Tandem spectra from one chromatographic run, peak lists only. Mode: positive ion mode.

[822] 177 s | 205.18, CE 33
mass/charge|abundance
188.05|8
187.03|100
186.10|40
173.99|3
172.93|2
172.01|1
169.98|26
168.94|8
158.97|2
148.90|4
117.96|2

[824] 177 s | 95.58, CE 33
mass/charge|abundance
95.96|100
94.94|73

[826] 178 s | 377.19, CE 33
mass/charge|abundance
360.37|3
359.27|16
334.33|1
244.26|13
243.13|100

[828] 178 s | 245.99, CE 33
mass/charge|abundance
228.96|10
228.15|2
201.11|1
200.05|100
199.19|13
198.19|2

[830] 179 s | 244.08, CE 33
mass/charge|abundance
226.90|10
199.07|5
198.00|100

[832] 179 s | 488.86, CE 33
mass/charge|abundance
246.11|80
245.12|16
244.02|100
228.82|1
226.93|1
199.93|14
199.21|4
198.01|18

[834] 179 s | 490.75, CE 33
mass/charge|abundance
481.21|1
480.33|2
473.38|4
472.67|1
471.33|2
459.51|2
457.47|1
385.23|1
358.21|2
317.33|5
261.13|2
247.07|57
245.99|100
245.07|53
244.02|99
227.04|1
211.11|3
200.97|6
199.95|14
199.14|6
197.98|14
163.15|3

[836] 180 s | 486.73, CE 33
mass/charge|abundance
244.02|100
226.93|1
209.04|1
197.94|21

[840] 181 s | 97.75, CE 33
mass/charge|abundance
97.92|100
68.82|2
54.78|2

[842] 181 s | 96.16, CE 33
mass/charge|abundance
95.89|100
94.89|76

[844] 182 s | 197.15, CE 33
mass/charge|abundance
180.07|4
179.06|100
178.06|75
163.97|2
151.15|7
150.11|4

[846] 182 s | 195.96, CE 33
mass/charge|abundance
177.98|100
163.95|5
150.04|6

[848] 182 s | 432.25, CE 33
mass/charge|abundance
415.28|80
414.21|15
396.16|7
270.08|91
252.16|90
235.12|1
234.11|100
216.11|17
198.08|9
173.95|4
162.06|4
144.01|2

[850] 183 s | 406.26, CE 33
mass/charge|abundance
389.04|6
388.27|3
375.26|14
374.30|88
344.28|2
259.13|9
245.25|1
244.09|1
227.18|36
209.07|100
191.19|2
173.02|2
167.11|4
151.08|4
133.09|2

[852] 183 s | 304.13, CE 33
mass/charge|abundance
286.88|100
286.12|10
285.27|4
272.20|1
199.06|19
110.89|2

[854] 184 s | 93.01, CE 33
mass/charge|abundance
92.97|100
74.84|2
74.09|1
60.91|2

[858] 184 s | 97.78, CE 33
mass/charge|abundance
97.96|100
69.01|2
54.83|4

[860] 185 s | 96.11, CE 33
mass/charge|abundance
95.82|100
94.91|82

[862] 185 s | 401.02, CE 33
mass/charge|abundance
392.22|1
391.10|4
385.29|1
384.40|2
383.41|15
382.31|6
368.11|2
366.38|2
365.29|9
357.08|1
355.16|1
354.33|2
352.12|100
351.39|29
343.14|2
325.41|5
308.94|1
295.02|6
287.29|1
286.18|1
279.18|1
250.93|5
239.26|2
189.97|45
174.13|20
163.01|1
129.85|2
122.03|2

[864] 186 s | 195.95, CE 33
mass/charge|abundance
181.69|5
178.90|2
178.00|5
177.08|4
167.12|1
163.92|100
163.14|14

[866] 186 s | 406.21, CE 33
mass/charge|abundance
375.26|17
374.30|100

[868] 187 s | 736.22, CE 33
mass/charge|abundance
724.59|11
723.63|9
718.41|8
717.28|3
716.43|8
705.56|7
704.57|38
703.60|100
696.38|7
692.54|28
691.73|63
686.33|28
685.46|17
680.99|5
677.02|6
667.57|8
656.58|5
646.38|7
638.67|7
606.58|7
589.27|4
483.42|4
471.47|6
449.56|18
427.58|7
335.30|5
318.15|4
317.19|6

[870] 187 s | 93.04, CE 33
mass/charge|abundance
93.07|100
64.06|1
60.97|3

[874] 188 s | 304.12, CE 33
mass/charge|abundance
286.87|100
286.23|16
285.24|3
271.96|1
199.05|19
110.97|2

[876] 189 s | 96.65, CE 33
mass/charge|abundance
96.83|100
78.96|1
68.88|1

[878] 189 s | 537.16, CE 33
mass/charge|abundance
519.30|100
518.59|15
505.28|6
504.35|5
503.07|4
500.14|2
487.34|1
375.28|44
374.60|5
357.24|20
343.24|34
301.29|3
298.86|2
282.30|1
281.15|7
204.10|1

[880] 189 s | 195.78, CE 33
mass/charge|abundance
181.78|5
181.06|1
178.96|3
178.00|5
177.00|4
163.96|100
163.21|22
149.06|1

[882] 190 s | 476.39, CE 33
mass/charge|abundance
460.41|5
459.43|100
441.34|1
415.36|1
371.43|1

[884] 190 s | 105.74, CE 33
mass/charge|abundance
105.90|100
88.93|4
88.00|10
87.08|3
72.91|3
59.86|3

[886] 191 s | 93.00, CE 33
mass/charge|abundance
92.87|100
74.99|1
60.79|3

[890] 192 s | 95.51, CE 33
mass/charge|abundance
95.89|100
94.92|86

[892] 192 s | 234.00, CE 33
mass/charge|abundance
217.17|100

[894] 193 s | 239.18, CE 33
mass/charge|abundance
221.85|10
221.11|100
220.20|71
212.02|18
210.91|9
209.14|5
207.94|8
207.03|14
205.98|12
204.24|6
203.07|13
197.06|33
195.19|18
193.99|16
193.00|7
191.85|26
179.17|5
169.19|5
164.39|10
163.08|20
161.71|5
154.93|5
133.11|8
119.05|8
107.86|5
104.89|4
95.84|13
90.86|12

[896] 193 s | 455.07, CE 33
mass/charge|abundance
239.04|100

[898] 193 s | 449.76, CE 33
mass/charge|abundance
440.61|98
439.74|57
433.19|65
432.25|63
431.28|100
430.56|22
423.16|22
422.38|31
418.40|28
417.76|60
411.33|47
409.77|46
404.29|29
403.31|28
368.57|26
367.90|54
361.93|29
359.36|40
352.58|22
345.44|20
344.00|31
335.32|22
330.10|25
300.67|20
295.14|20
287.19|29
263.20|22
239.38|19

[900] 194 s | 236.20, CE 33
mass/charge|abundance
219.12|40
217.95|100
162.09|1

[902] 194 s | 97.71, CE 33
mass/charge|abundance
97.92|100
68.86|3

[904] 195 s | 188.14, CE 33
mass/charge|abundance
170.96|2
169.92|100
155.01|1

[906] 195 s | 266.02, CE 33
mass/charge|abundance
230.99|100

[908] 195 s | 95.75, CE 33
mass/charge|abundance
95.89|100
94.85|97

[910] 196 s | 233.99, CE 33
mass/charge|abundance
217.14|100

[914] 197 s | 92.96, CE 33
mass/charge|abundance
92.96|100
75.08|1
71.95|1
60.86|1

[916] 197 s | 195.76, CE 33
mass/charge|abundance
181.86|6
180.76|1
179.09|2
178.09|6
177.09|5
176.05|2
167.00|2
163.91|100
163.00|14
135.13|1

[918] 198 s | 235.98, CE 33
mass/charge|abundance
218.75|10
158.99|100

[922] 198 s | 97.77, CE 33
mass/charge|abundance
97.89|100
68.99|3
54.92|1

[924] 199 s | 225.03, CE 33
mass/charge|abundance
207.04|100
189.14|2
179.01|2
165.07|2
123.05|28
84.89|3

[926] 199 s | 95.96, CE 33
mass/charge|abundance
95.84|100
94.93|85

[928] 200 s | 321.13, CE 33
mass/charge|abundance
304.28|1
302.90|29
182.01|100
164.11|2

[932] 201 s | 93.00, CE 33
mass/charge|abundance
75.89|24
74.91|100

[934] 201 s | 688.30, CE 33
mass/charge|abundance
670.53|2
656.28|28
655.62|3
526.32|100
508.34|2
494.33|91
476.42|1
361.37|1
329.34|2

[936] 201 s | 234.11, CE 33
mass/charge|abundance
217.06|100
215.14|2
197.91|1

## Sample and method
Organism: Nicotiana tabacum
This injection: method: LC-MS positive ion mode, Thermo LTQ; material: leaf; strain: White Burley
Study: M-CMV infected Nicotiana tabacum
Repository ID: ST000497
